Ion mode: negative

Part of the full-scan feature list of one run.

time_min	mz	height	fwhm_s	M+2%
4.03	469.116	1.5e5	5	-
4.03	713.125	1.0e5	16	-
4.03	469.137	6.8e4	40	-
4.03	507.109	6.2e4	7	-
4.03	379.033	5.6e4	9	-
4.03	261.006	5.2e4	12	-
4.03	393.085	5.1e4	44	-
4.03	172.026	4.5e4	16	-
4.05	505.101	1.0e5	27	-
4.06	177.041	4.5e5	37	-
4.06	333.092	2.1e5	27	-
4.06	153.991	1.3e5	22	-
4.06	134.061	9.6e4	30	-
4.06	217.017	8.5e4	22	-
4.06	289.102	8.2e4	19	-
4.06	261.062	4.5e4	33	-
4.08	157.015	1.0e5	34	-
4.08	125.900	7.7e4	13	-
4.08	129.015	7.3e4	6	-
4.08	129.059	5.6e4	7	-
4.08	173.027	5.5e4	22	-
4.08	607.095	5.4e4	18	-
4.10	290.016	7.3e4	15	-
4.10	126.020	6.1e4	22	-
4.10	418.081	5.8e4	16	-
4.10	659.115	5.3e4	18	-
4.10	224.057	4.9e4	14	-
4.12	434.063	6.1e4	46	-
4.13	75.010	3.3e5	6	-
4.13	74.991	1.1e5	9	-
4.13	409.027	9.7e4	15	-
4.13	279.025	7.3e4	21	-
4.15	313.038	3.2e5	28	-
4.15	115.999	3.0e5	27	-
4.15	553.085	2.8e5	22	-
4.15	376.058	2.8e5	26	-
4.15	435.060	2.5e5	40	-
4.15	406.068	2.3e5	30	-
4.15	335.080	1.6e5	28	-
4.15	404.053	1.5e5	33	-
4.15	681.098	1.1e5	19	-
4.15	253.020	7.9e4	4	-
4.15	388.070	6.0e4	9	-
4.15	137.025	5.3e4	10	-
4.18	887.567	6.1e4	7	-
4.20	88.988	9.8e4	10	-
4.20	554.091	7.1e4	21	-
4.20	214.036	5.8e4	21	-
4.23	74.001	1.9e5	28	-
4.23	117.015	1.6e5	6	-
4.23	89.022	1.3e5	7	-
4.23	248.021	1.3e5	28	-
4.23	116.986	9.3e4	12	-
4.23	303.054	7.7e4	22	-
4.23	575.069	7.1e4	19	-
4.23	699.129	6.4e4	19	-
4.25	284.032	3.1e5	43	-
4.25	117.053	1.2e5	12	-
4.25	257.029	7.5e4	22	-
4.25	125.900	7.1e4	6	-
4.28	87.009	3.1e5	13	-
4.28	89.047	1.2e5	13	-
4.28	288.045	1.1e5	24	-
4.28	475.054	6.1e4	16	-
4.28	160.025	6.0e4	10	-
4.28	189.073	5.6e4	9	-
4.28	314.041	4.7e4	23	-
4.30	467.086	2.5e5	39	-
4.30	176.029	9.5e4	34	-
4.30	151.004	7.9e4	12	-
4.30	486.057	7.6e4	12	-
4.30	312.042	7.3e4	25	-
4.30	793.549	6.8e4	13	-
4.32	419.028	4.0e5	23	-
4.32	517.065	1.4e5	18	-
4.32	275.058	5.8e4	22	-
4.32	334.083	5.2e4	6	-
4.33	390.021	5.3e5	24	-
4.33	477.053	5.1e5	28	-
4.33	375.039	3.0e5	34	-
4.33	436.079	3.0e5	39	-
4.33	421.080	2.9e5	34	-
4.33	405.085	2.4e5	17	-
4.33	210.987	2.0e5	36	-
4.33	378.058	1.6e5	10	-
4.33	329.013	1.4e5	31	-
4.33	418.032	1.2e5	8	-
4.33	348.063	1.2e5	4	-
4.33	374.042	9.4e4	13	-
4.33	552.089	9.1e4	21	-
4.33	510.083	8.9e4	39	-
4.33	123.057	7.2e4	15	-
4.33	473.075	6.8e4	22	-
4.33	420.084	6.8e4	21	-
4.33	130.993	6.3e4	18	-
4.33	822.583	6.1e4	9	-
4.33	307.031	6.1e4	10	-
4.33	75.026	5.2e4	10	-
4.33	275.022	5.1e4	4	-
4.33	194.869	5.1e4	9	-
4.33	305.052	5.1e4	4	-
4.33	389.004	5.0e4	7	-
4.35	243.051	2.4e5	31	-
4.35	182.994	2.9e5	25	-
4.38	90.028	6.7e5	34	-
4.38	87.009	5.0e5	6	-
4.38	117.024	1.7e5	15	-
4.38	400.998	1.1e5	12	-
4.38	243.081	7.2e4	26	-
4.38	439.079	5.7e4	30	-
4.38	241.218	5.2e4	9	-
4.38	375.074	4.5e4	3	-
4.40	223.035	2.3e5	27	-
4.40	433.025	2.1e5	40	-
4.40	91.029	1.5e5	33	-
4.40	132.030	7.9e4	22	-
4.40	74.033	6.9e4	10	-
4.40	844.577	6.0e4	9	-
4.40	292.029	5.0e4	4	-
4.40	107.934	5.0e4	6	-
4.40	130.015	4.8e4	6	-
4.40	147.019	4.5e4	6	-
4.43	104.035	1.4e5	25	-
4.43	89.047	1.3e5	12	-
4.43	129.014	7.6e4	13	-
4.43	887.569	5.4e4	9	-
4.43	189.074	4.9e4	15	-
4.43	385.063	4.8e4	24	-
4.45	150.049	2.6e5	40	-
4.45	165.075	2.0e5	19	-
4.45	170.092	1.1e5	21	-
4.45	219.107	1.1e5	42	-
4.45	113.024	8.6e4	22	-
4.45	306.088	8.4e4	14	-
4.45	151.004	6.8e4	7	-
4.45	88.041	6.2e4	45	-
4.45	156.076	6.0e4	21	-
4.45	980.616	5.8e4	6	-
4.45	221.119	5.4e4	15	-
4.45	380.073	5.3e4	24	-
4.45	663.050	4.7e4	19	-
4.47	509.079	3.9e5	37	-
4.47	549.090	6.0e4	30	-
4.48	393.049	4.2e5	25	-
4.48	333.028	3.7e5	25	-
4.48	349.059	3.4e5	24	-
4.48	307.085	2.9e5	22	-
4.48	487.054	2.1e5	30	-
4.48	117.015	1.6e5	6	-
4.48	565.088	1.5e5	6	-
4.48	599.093	1.2e5	25	-
4.48	261.043	1.2e5	22	-
4.48	365.054	1.0e5	12	-
4.48	110.976	1.0e5	15	-
4.48	391.023	9.9e4	24	-
4.48	332.032	9.8e4	12	-
4.48	478.056	9.5e4	23	-
4.48	430.044	8.7e4	19	-
4.48	378.074	8.6e4	9	-
4.48	334.019	8.0e4	27	-
4.48	125.900	7.8e4	12	-
4.48	202.012	7.5e4	21	-
4.48	466.089	6.9e4	32	-
4.48	868.577	6.0e4	22	-
4.48	275.022	5.9e4	9	-
4.48	406.994	5.8e4	20	-
4.48	273.043	5.8e4	6	-
4.48	407.029	5.4e4	20	-
4.48	268.047	5.0e4	28	-
4.48	300.988	4.8e4	18	-
4.48	247.027	4.6e4	18	-
4.49	288.976	5.4e4	9	-
4.50	173.096	2.3e5	24	-
4.50	227.020	8.1e4	34	-
4.50	335.063	7.8e4	39	-
4.50	147.045	5.7e4	15	-
4.50	842.562	4.6e4	10	-
4.52	438.079	1.7e5	53	-
4.55	376.070	1.4e5	5	-
4.55	408.096	1.2e5	55	-
4.55	137.941	7.6e4	72	-
4.55	188.020	6.3e4	15	-
4.55	361.040	6.0e4	52	-
4.55	535.075	5.0e4	26	-
4.57	88.988	9.0e4	7	-
4.57	152.981	8.7e4	55	-
4.57	142.051	6.9e4	30	-
4.57	158.994	5.9e4	22	-
4.57	137.036	5.5e4	15	-
4.57	220.944	5.4e4	31	-
4.59	621.077	9.4e4	31	-
4.60	432.119	9.6e4	43	-
4.60	96.978	8.7e4	78	-
4.60	125.900	7.5e4	9	-
4.60	124.041	5.0e4	10	-
4.62	116.986	8.9e4	13	-
4.62	677.049	7.4e4	40	-
4.62	205.160	5.6e4	30	-
4.62	112.040	4.8e4	22	-
4.62	465.069	4.6e4	13	-
4.65	76.970	2.1e5	337	-
4.65	243.013	1.8e5	46	-
4.65	157.051	6.1e4	15	-
4.67	144.030	6.7e5	15	-
4.67	465.051	6.2e5	44	-
4.67	420.060	1.8e5	33	-
4.67	406.043	1.4e5	39	-
4.67	123.057	7.2e4	70	-
4.67	436.055	6.5e4	9	-
4.67	305.069	6.5e4	4	-
4.67	449.075	6.2e4	45	-
4.67	157.087	6.1e4	60	-
4.67	250.057	6.0e4	22	-
4.67	767.549	4.6e4	9	-
4.67	331.030	4.6e4	22	-
4.69	258.062	2.7e5	33	-
4.69	330.028	1.2e5	9	-
4.69	318.052	9.8e4	24	-
4.70	146.046	2.5e5	33	-
4.70	129.014	9.5e4	6	-
4.70	130.993	4.7e4	63	-
4.70	130.999	4.6e4	6	-
4.72	345.064	1.6e5	45	-
4.72	466.054	1.4e5	30	-
4.72	709.074	8.5e4	22	-
4.72	842.158	5.6e4	13	-
4.74	346.059	2.9e5	34	-
4.74	653.103	1.4e5	31	-
4.74	473.036	8.6e4	36	-
4.75	105.019	4.3e5	81	-
4.77	481.024	9.2e4	42	-
4.77	130.051	1.8e5	39	-
4.77	840.161	1.0e5	28	-
4.77	204.052	5.6e4	52	-
4.77	652.106	4.8e4	30	-
4.80	319.049	4.0e5	33	-
4.80	841.157	1.6e5	34	-
4.80	479.069	1.0e5	29	-
4.80	191.029	9.0e4	15	-
4.80	181.051	6.8e4	36	-
4.80	261.006	6.5e4	36	-
4.82	367.053	4.3e5	35	-
4.82	411.085	2.4e5	49	-
4.82	129.015	1.0e5	31	-
4.82	428.069	9.1e4	23	-
4.82	269.031	5.5e4	57	-
4.82	91.040	5.4e4	21	-
4.82	169.015	5.4e4	51	-
4.82	221.020	5.2e4	7	-
4.82	287.005	4.9e4	4	-
4.82	277.074	4.6e4	4	-
4.85	154.088	6.5e4	46	-
4.85	425.075	5.3e4	27	-
4.85	174.013	4.8e4	9	-
4.87	130.087	4.5e5	6	-
4.87	191.011	1.1e5	28	-
4.87	371.975	5.7e4	42	-
4.90	407.065	3.9e5	3	-
4.90	129.030	1.2e5	25	-
4.90	335.080	5.8e4	4	-
4.90	248.523	5.2e4	10	-
4.92	98.025	2.4e5	109	-
4.92	792.546	6.6e4	6	-
4.92	176.029	5.9e4	33	-
4.95	293.998	9.2e4	66	-
4.95	125.025	7.0e4	27	-
4.95	915.191	6.7e4	37	-
4.95	901.176	6.4e4	58	-
4.95	128.997	5.1e4	27	-
4.97	171.078	4.8e4	21	-
4.97	96.009	4.5e4	13	-
5.00	294.994	3.1e5	106	-
5.00	216.020	5.1e4	43	-
5.00	219.051	4.6e4	31	-
5.02	130.051	1.5e5	21	-
5.02	129.058	9.7e4	7	-
5.02	115.040	6.7e4	46	-
5.02	200.057	4.5e4	13	-
5.04	623.092	8.7e4	57	-
5.05	151.040	4.3e5	91	-
5.05	191.028	9.5e4	15	-
5.05	191.089	9.4e4	51	-
5.07	236.005	1.6e5	24	-
5.07	129.024	1.2e5	7	-
5.07	103.999	5.3e4	10	-
5.10	376.070	6.5e5	3	-
5.10	407.064	4.5e5	3	-
5.10	389.053	3.6e5	73	-
5.10	420.060	3.5e5	3	-
5.10	347.042	1.9e5	18	-
5.10	411.042	1.9e5	3	-
5.10	318.064	1.8e5	3	-
5.10	388.070	1.7e5	4	-
5.10	305.069	1.7e5	4	-
5.10	389.065	1.4e5	4	-
5.10	136.101	1.3e5	54	-
5.10	378.059	1.3e5	3	-
5.10	407.029	1.3e5	4	-
5.10	424.100	1.1e5	25	-
5.10	404.065	1.1e5	3	-
5.10	128.980	1.1e5	24	-
5.10	422.075	1.0e5	4	-
5.10	365.054	9.8e4	3	-
5.10	453.070	9.2e4	4	-
5.10	173.026	8.8e4	54	-
5.10	349.022	8.5e4	4	-
5.10	348.075	8.3e4	4	-
5.10	190.949	8.3e4	22	-
5.10	332.043	8.0e4	3	-
5.10	431.063	7.5e4	51	-
5.10	194.869	6.6e4	25	-
5.10	174.041	5.5e4	34	-
5.10	82.030	4.8e4	40	-
5.10	403.069	4.8e4	4	-
5.10	182.993	4.7e4	7	-
5.12	345.028	5.8e5	59	-
5.12	344.032	1.4e5	34	-
5.12	372.972	2.5e5	34	-
5.12	191.029	1.2e5	16	-
5.12	291.053	1.2e5	10	-
5.12	248.021	1.2e5	36	-
5.12	125.900	9.0e4	42	-
5.12	101.036	8.7e4	75	-
5.12	259.031	7.2e4	18	-
5.12	551.106	6.8e4	39	-
5.12	143.035	6.3e4	48	-
5.12	447.096	6.2e4	40	-
5.12	212.835	5.9e4	25	-
5.12	205.160	5.7e4	24	-
5.12	223.799	5.5e4	7	-
5.12	346.048	5.3e4	13	-
5.15	134.048	1.9e5	30	-
5.15	196.867	6.0e4	34	-
5.15	191.032	4.8e4	7	-
5.15	103.040	4.6e4	22	-
5.17	129.024	1.3e5	36	-
5.17	203.869	5.7e4	13	-
5.17	124.041	4.9e4	15	-
5.20	398.059	1.1e5	34	-
5.20	128.981	1.0e5	12	-
5.20	190.952	6.8e4	7	-
5.25	129.030	1.1e5	10	-
5.25	915.191	6.3e4	9	-
5.27	129.059	1.1e5	15	-
5.27	105.936	1.0e5	52	-
5.27	107.934	6.7e4	16	-
5.30	191.011	1.4e5	31	-
5.30	157.015	5.7e4	46	-
5.32	210.983	6.7e4	16	-
5.32	213.002	5.3e4	30	-
5.32	104.036	5.0e4	21	-
5.35	191.028	1.5e5	18	-
5.35	129.014	1.4e5	10	-
5.35	126.020	1.2e5	85	-
5.35	190.950	8.3e4	16	-
5.37	376.070	2.5e5	3	-
5.37	407.064	1.6e5	3	-
5.37	309.047	1.1e5	36	-
5.37	420.060	8.1e4	10	-
5.37	107.934	6.7e4	13	-
5.37	126.031	6.0e4	24	-
5.37	274.021	5.7e4	25	-
5.37	172.958	5.3e4	6	-
5.40	129.026	1.4e5	6	-
5.40	361.023	1.1e5	27	-
5.42	374.054	8.6e4	30	-
5.42	378.038	8.2e4	27	-
5.42	114.020	3.9e5	89	-
5.42	379.033	2.8e5	59	-
5.42	129.015	1.5e5	15	-
5.42	129.030	1.1e5	7	-
5.45	125.047	4.8e5	22	-
5.45	129.058	1.1e5	9	-
5.47	194.989	4.9e4	6	-
5.49	395.064	9.5e4	5	-
5.49	335.080	5.0e4	6	-
5.49	348.075	4.5e4	4	-
5.50	343.053	6.1e4	30	-
5.52	214.833	7.9e4	42	-
5.52	238.979	5.6e4	6	-
5.52	143.072	5.3e4	55	-
5.52	205.160	4.8e4	6	-
5.52	194.869	4.7e4	10	-
5.55	125.900	9.1e4	10	-
5.55	212.835	7.5e4	10	-
5.55	210.983	6.1e4	6	-
5.55	320.068	5.7e4	16	-
5.55	143.035	4.9e4	15	-
5.55	231.051	4.5e4	12	-
5.57	129.030	1.3e5	12	-
5.57	435.040	1.2e5	64	-
5.57	201.024	5.5e4	21	-
5.60	72.993	4.9e5	82	-
5.60	96.009	8.2e4	27	-
5.60	131.035	7.8e4	16	-
5.60	155.023	5.2e4	9	-
5.62	187.025	3.2e5	64	-
5.62	191.029	2.2e5	10	-
5.62	321.064	1.7e5	45	-
5.62	305.033	8.7e4	25	-
